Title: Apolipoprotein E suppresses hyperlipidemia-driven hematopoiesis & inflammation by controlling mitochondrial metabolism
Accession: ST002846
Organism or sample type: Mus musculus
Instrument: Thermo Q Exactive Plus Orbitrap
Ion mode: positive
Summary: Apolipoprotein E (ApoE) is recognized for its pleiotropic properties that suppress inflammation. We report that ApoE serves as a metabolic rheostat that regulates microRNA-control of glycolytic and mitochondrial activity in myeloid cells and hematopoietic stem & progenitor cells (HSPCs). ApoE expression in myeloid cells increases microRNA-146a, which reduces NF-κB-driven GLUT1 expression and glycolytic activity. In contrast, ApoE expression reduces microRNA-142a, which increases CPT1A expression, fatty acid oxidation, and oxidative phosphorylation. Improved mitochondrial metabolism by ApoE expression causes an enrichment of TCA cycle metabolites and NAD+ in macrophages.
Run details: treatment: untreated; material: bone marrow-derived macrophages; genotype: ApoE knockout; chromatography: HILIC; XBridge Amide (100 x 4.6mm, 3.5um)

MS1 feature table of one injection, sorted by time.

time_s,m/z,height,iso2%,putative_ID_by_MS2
584,268.9833,4.2e6,-,
586,104.9885,2.1e6,-,
588,544.0340,3.0e6,-,
588,708.0384,1.6e6,-,
589,146.0188,8.2e7,-,
589,134.0188,1.1e7,-,
589,298.0246,7.9e6,-,
589,216.0219,4.2e6,-,
589,380.0276,4.1e6,-,
589,186.9867,3.6e6,-,
589,462.0308,3.5e6,-,
589,626.0357,2.1e6,-,
591,105.9958,5.7e6,-,
591,184.0944,3.3e6,-,
591,90.0549,2.7e6,-,
591,200.0682,2.6e6,-,
591,176.0406,2.1e6,-,
591,162.1123,2.1e6,-,C7H16NO3+
591,132.0767,2.0e6,-,
593,154.0586,3.7e6,-,
594,105.0423,8.5e7,-,
597,164.0293,4.3e6,-,
597,328.0353,2.6e6,-,
597,104.9885,2.1e6,-,
597,246.0322,1.8e6,-,
597,410.0384,1.5e6,-,
599,105.9955,5.7e6,-,
601,66.3335,2.7e6,-,
601,187.0040,2.3e6,-,
604,268.9983,5.0e8,-,
604,351.0011,2.5e8,2,
604,146.0188,8.1e7,-,
604,435.0088,4.1e6,-,
604,845.0221,1.5e6,-,
606,64.0159,1.9e8,-,
612,186.9884,3.4e6,-,
612,104.9886,2.4e6,-,
614,269.0179,1.3e6,-,
615,64.0159,1.9e8,-,
615,146.0188,8.0e7,-,
615,188.9993,3.6e6,-,
615,66.3335,2.8e6,-,
617,186.9952,4.4e8,-,
617,104.9923,2.7e8,-,
617,433.0042,1.7e8,-,
617,270.0017,3.3e7,-,
617,284.0093,2.6e6,-,
617,351.0237,1.6e6,-,
617,448.0153,1.5e6,-,
617,366.0118,1.4e6,-,
617,530.0184,1.2e6,-,
619,268.9922,1.0e7,-,
619,120.0032,2.5e6,-,
619,350.9786,1.8e6,-,
619,202.0063,1.3e6,-,
622,104.1070,8.5e6,-,
624,350.9834,1.6e6,-,
625,104.9923,2.6e8,-,
627,296.0657,4.8e6,8,
628,191.0401,1.8e7,-,
628,130.0499,2.1e6,-,
628,169.0584,1.4e6,-,
630,64.0160,1.8e8,-,
630,280.0919,5.3e7,1,
630,104.1070,3.1e7,-,
630,362.0947,1.8e7,2,
630,355.0460,9.1e6,-,
630,273.0433,8.9e6,-,
630,147.0764,8.1e6,-,C5H10N2O3 [M+H]+
630,258.1101,7.6e6,-,
630,537.1947,6.6e6,-,
630,444.0978,6.0e6,-,
630,437.0491,5.9e6,-,
630,519.0525,5.2e6,5,
630,601.0552,4.7e6,11,
630,526.1012,4.5e6,3,
630,683.0569,3.4e6,13,
630,608.1040,2.8e6,-,
630,765.0592,2.5e6,17,
630,690.1057,2.0e6,-,
630,847.0624,2.0e6,18,
630,772.1079,1.3e6,-,
630,448.1425,1.3e6,-,
630,619.1962,1.2e6,-,
630,722.0362,1.2e6,-,
633,64.0160,1.8e8,-,
633,186.9868,3.4e6,-,
635,64.0159,1.9e8,-,
635,266.9830,3.0e6,-,
635,184.9796,2.5e6,-,
635,348.9856,2.5e6,-,
635,512.9918,1.8e6,-,
637,162.9976,3.7e6,-,
637,430.9884,1.8e6,-,
637,594.9946,1.5e6,-,
638,268.9865,5.2e6,-,
640,105.0423,9.2e7,-,
643,104.9923,2.7e8,-,
643,64.0159,2.0e8,-,
645,666.9859,1.8e6,-,
646,64.0160,2.0e8,-,
646,802.5181,2.3e6,-,
648,707.9868,1.3e6,-,
650,64.0159,2.0e8,-,
650,271.0024,6.1e6,-,
650,517.0122,3.5e6,-,
650,187.0037,2.6e6,-,
650,433.0350,1.2e6,-,
651,105.0422,1.0e8,-,
651,260.0271,1.9e6,-,
651,238.0448,1.5e6,-,
651,424.0329,1.4e6,-,
653,843.5187,1.8e6,-,
653,342.0298,1.5e6,-,
655,844.0203,5.8e6,-,
655,884.0187,2.8e6,-,
656,64.0160,1.9e8,-,
656,761.5157,2.3e6,-,
658,105.9955,5.8e6,-,
658,679.5136,2.1e6,-,
658,82.0263,1.5e6,-,
658,567.9890,1.4e6,-,
658,748.9878,1.3e6,-,
658,884.5203,1.3e6,-,
658,84.5565,1.2e6,-,
659,679.0117,5.3e7,5,
659,761.0143,3.7e7,-,
659,843.0171,2.4e7,-,
659,720.0135,5.5e6,-,
659,802.0161,4.6e6,-,
659,75.4450,2.0e6,-,
659,638.5125,1.7e6,-,
659,350.9833,1.5e6,-,
659,432.9732,1.2e6,-,
661,64.0159,2.0e8,-,
661,515.0074,1.1e8,-,
661,146.0188,7.8e7,-,
661,597.0100,7.7e7,4,
661,638.0107,5.1e6,-,
661,66.3336,3.0e6,-,
661,763.0192,2.0e6,-,
661,625.9837,1.8e6,-,
661,556.0083,1.7e6,-,
661,66.3326,1.5e6,-,
663,584.9829,1.8e6,-,
666,105.0423,1.1e8,-,
666,192.0242,7.1e6,-,
666,214.0062,6.7e6,-,
666,296.0090,6.2e6,-,
666,378.0121,4.9e6,-,
666,460.0152,4.0e6,-,
666,542.0186,3.5e6,-,
666,624.0206,2.9e6,-,
666,148.0603,2.2e6,-,glutamic acid; C5H9NO4 [M+H]+
666,788.0261,1.8e6,-,
668,762.0176,7.4e6,-,
668,706.0228,2.6e6,-,
668,720.5153,2.3e6,-,
668,374.9624,1.7e6,-,
668,543.9820,1.7e6,-,
668,651.5164,1.3e6,-,
668,526.9880,1.3e6,-,
668,538.9687,1.2e6,-,
669,65.0193,5.1e6,-,
671,187.0040,2.2e6,-,
672,64.0179,1.3e6,-,
674,186.9877,3.2e6,-,
674,104.9884,1.9e6,-,
676,64.0160,1.7e8,-,
676,292.9595,3.0e6,-,
677,128.9535,4.1e6,-,
677,226.9877,2.6e6,-,
677,104.9962,1.3e6,-,
679,178.0087,1.2e7,1,
679,445.9994,2.1e6,-,
681,281.9935,6.0e6,-,
681,260.0118,3.9e6,-,
681,363.9964,3.1e6,-,
681,90.0550,1.8e6,-,
681,178.9927,1.5e6,-,
681,528.0029,1.4e6,-,
682,178.0087,1.8e7,1,
682,199.9905,6.9e6,-,
684,134.0448,8.9e6,-,C4H7NO4 [M+H]+
686,105.0422,3.7e7,-,
686,202.9692,5.6e6,-,
687,83.0604,9.3e6,-,
689,310.1130,1.5e6,-,
697,64.0160,3.2e7,-,
699,120.9663,3.7e6,-,
699,249.1081,1.8e6,-,
701,64.0160,3.4e7,-,
701,83.0604,9.4e6,-,
706,81.0448,2.6e6,-,
706,90.0550,2.1e6,-,
707,83.0604,8.6e6,-,
709,157.1699,3.5e6,-,
713,309.1290,2.7e6,2,
714,105.0423,1.7e7,-,
718,118.0863,1.3e6,-,C5H12NO2+
721,64.0160,1.7e7,-,
724,83.0604,7.9e6,-,
726,64.0160,1.6e7,-,
728,123.0553,5.1e6,-,C6H7N2O+
728,181.0284,1.7e6,-,
730,664.1154,4.8e6,5,
731,122.0812,1.4e6,-,
733,608.0883,1.6e6,5,
737,83.0604,8.5e6,-,
740,104.9924,1.7e7,-,
742,64.0160,1.2e7,-,
744,81.0448,2.4e6,-,
745,105.0423,1.0e7,-,
747,81.0448,2.3e6,-,
747,122.0812,1.7e6,-,
749,83.0604,8.2e6,-,
749,615.1533,3.4e6,6,
752,122.0812,4.7e6,-,
752,156.0768,2.1e6,-,
754,164.9205,1.4e6,-,
756,309.1291,3.5e6,2,
756,142.9386,3.3e6,-,
756,183.9651,2.7e6,4,
756,147.0764,2.0e6,-,
756,158.9125,1.4e6,-,
756,118.0863,1.3e6,-,C5H12NO2+
756,262.8880,1.2e6,-,
756,257.9326,1.2e6,-,
757,170.0577,1.3e6,-,
759,132.0768,7.6e6,1,
761,234.0249,1.0e7,1,
761,216.0143,2.2e6,-,
761,249.9989,1.8e6,6,
763,212.0430,5.8e7,1,Phosphocreatine; C4H10N3O5P [M+H]+
763,64.0160,1.2e7,-,
763,423.0786,1.6e6,-,
764,146.0188,2.8e6,-,
764,129.1022,1.7e6,-,
764,237.9963,1.4e6,-,
766,123.0553,1.9e6,-,C6H6N2O [M+H]+
768,83.0604,7.9e6,-,
769,114.0662,2.5e6,-,C4H8N3O+
771,156.0420,4.6e6,1,
775,81.0448,2.2e6,-,
785,142.0264,2.4e7,1,
787,83.0604,8.6e6,-,
789,428.0363,1.3e6,-,
790,185.9902,2.0e6,-,
790,283.0453,1.7e6,-,
790,205.0348,1.5e6,-,
792,164.0082,4.9e6,-,
794,83.0604,7.8e6,-,
797,120.9663,1.6e6,-,
806,104.9924,4.9e6,-,
811,64.0160,7.2e6,-,
811,203.1503,2.4e6,-,
818,276.1553,1.5e6,-,
834,184.0732,2.4e7,1,C5H15NO4P+
834,83.0604,8.0e6,-,
834,206.0552,4.6e6,1,
834,122.0812,2.1e6,-,
834,222.0291,1.2e6,6,
847,165.0509,1.4e6,-,
856,83.0604,7.2e6,-,
856,427.0947,2.2e6,6,
870,142.0264,2.7e6,-,
872,64.0160,5.4e6,-,
875,508.0027,5.9e6,4,
875,165.0509,2.7e6,1,
875,79.9897,2.4e6,-,
877,64.0160,6.1e6,-,
879,181.0284,3.8e6,-,
879,246.1812,1.3e6,-,
880,260.1969,1.2e7,-,
886,83.0604,8.0e6,-,
886,118.0862,1.2e6,-,C5H12NO2+
891,83.0603,7.5e6,-,
894,147.1127,2.2e7,-,
894,189.1596,6.2e6,-,
896,175.1188,4.4e7,-,Arginine; C6H14N4O2 [M+H]+
896,122.0812,3.2e6,-,
896,161.1283,2.3e6,-,
897,613.1575,9.3e6,10,
901,147.1127,2.5e7,-,
901,83.0603,7.9e6,-,
901,130.0863,6.3e6,-,
901,81.0447,2.1e6,-,
903,161.1283,6.9e6,1,
908,142.0264,1.7e6,-,
916,175.1189,9.4e6,-,Arginine; C6H14N4O2 [M+H]+
916,83.0604,7.1e6,-,
923,64.0160,3.7e6,-,
923,142.0264,1.6e6,-,
925,181.0283,3.1e6,-,
925,122.0812,2.5e6,-,
930,83.0604,6.8e6,-,
935,64.0160,3.6e6,-,
935,105.0423,3.5e6,-,
941,81.0448,1.8e6,-,
942,122.0812,2.6e6,-,
955,83.0603,6.4e6,-,
955,64.0159,3.2e6,-,
956,122.0811,2.5e6,-,
965,83.0604,6.2e6,-,
974,181.0284,3.0e6,-,
974,165.0509,1.7e6,-,
976,79.9897,1.8e6,-,
983,83.0604,5.7e6,-,
988,122.0812,2.8e6,-,
997,105.0423,2.9e6,-,
999,64.0160,2.9e6,-,
1000,83.0604,6.0e6,-,
1007,105.0424,2.9e6,-,
1007,79.9897,1.9e6,-,
1013,90.0550,1.4e6,-,
1014,122.0812,2.8e6,-,
1025,83.0604,5.6e6,-,
1025,122.0812,2.8e6,-,
1025,105.0423,2.6e6,-,
1025,79.9897,1.7e6,-,
1027,90.0550,1.5e6,-,
1041,83.0604,5.5e6,-,
1044,90.0550,1.5e6,-,
1053,83.0603,5.4e6,-,
1058,122.0812,3.0e6,-,
1067,64.0160,2.4e6,-,
1067,79.9897,1.9e6,-,
1069,83.0604,5.9e6,-,
1069,81.0448,1.5e6,-,
1078,105.0424,2.5e6,-,
1078,79.9897,1.9e6,-,
1081,83.0604,5.9e6,-,
1088,105.0423,2.8e6,-,
1088,79.9897,2.0e6,-,
1095,64.0160,2.7e6,-,
1097,122.0811,3.2e6,-,
1100,79.9897,2.3e6,-,
1102,83.0603,7.1e6,-,
1102,105.0423,2.9e6,-,
1102,81.0448,1.7e6,-,
1107,105.0423,3.0e6,-,
1116,122.0812,3.1e6,-,
1124,105.0424,3.3e6,-,
1124,64.0160,3.1e6,-,
1135,83.0604,8.7e6,-,
1135,64.0160,3.1e6,-,
1135,79.9897,2.6e6,-,
1137,74.0964,1.3e6,-,
